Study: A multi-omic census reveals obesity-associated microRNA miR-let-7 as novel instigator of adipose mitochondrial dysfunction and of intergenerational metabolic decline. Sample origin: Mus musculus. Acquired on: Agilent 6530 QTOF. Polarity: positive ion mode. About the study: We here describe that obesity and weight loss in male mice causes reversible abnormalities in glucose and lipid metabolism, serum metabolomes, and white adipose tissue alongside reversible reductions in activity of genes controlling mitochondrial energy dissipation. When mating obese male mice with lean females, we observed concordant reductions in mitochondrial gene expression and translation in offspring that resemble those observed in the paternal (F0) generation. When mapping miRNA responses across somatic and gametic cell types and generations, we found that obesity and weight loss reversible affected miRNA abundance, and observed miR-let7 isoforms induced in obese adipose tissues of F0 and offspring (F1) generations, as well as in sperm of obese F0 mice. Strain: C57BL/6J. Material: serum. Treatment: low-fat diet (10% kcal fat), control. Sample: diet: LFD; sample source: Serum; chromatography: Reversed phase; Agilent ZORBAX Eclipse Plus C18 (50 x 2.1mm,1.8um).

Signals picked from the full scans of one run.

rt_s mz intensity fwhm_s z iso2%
112 230.025 2.3e3 4 - -
112 184.984 7.8e2 8 - -
112 215.098 7.2e2 2 - -
112 126.018 6.9e2 6 - -
112 361.137 2.9e3 4 1 -
112 188.997 2.1e3 3 - -
112 694.145 1.8e3 2 - -
112 348.142 1.4e3 2 - -
112 179.990 1.0e3 2 - -
112 194.116 7.9e2 3 - -
113 158.002 3.2e3 4 - -
113 102.017 2.0e3 2 - -
113 81.521 2.0e3 5 - -
113 125.986 1.8e3 3 - -
113 304.104 1.1e3 4 - -
113 167.016 8.3e2 2 - -
113 154.048 3.6e3 4 - -
113 90.055 2.8e3 3 - -
113 89.508 2.4e3 5 - -
113 130.008 1.7e3 4 - -
113 178.122 1.2e3 30 - -
113 158.962 1.8e3 4 - -
113 365.069 1.2e3 3 - -
113 216.043 9.8e2 3 - -
113 307.086 9.7e2 4 - -
113 110.011 6.8e2 3 - -
114 290.086 2.5e3 3 - -
114 251.074 8.9e2 2 - -
114 119.038 8.6e2 3 - -
114 156.069 6.9e2 3 - -
115 113.964 2.8e3 5 - -
115 275.049 2.8e3 3 - -
115 366.061 1.8e3 3 - -
115 204.979 1.6e3 4 - -
115 147.110 1.4e3 2 - -
115 147.026 1.2e3 2 - -
115 201.001 1.1e3 4 - -
115 288.075 9.4e2 6 - -
115 191.048 9.3e2 2 - -
115 331.032 7.7e2 4 - -
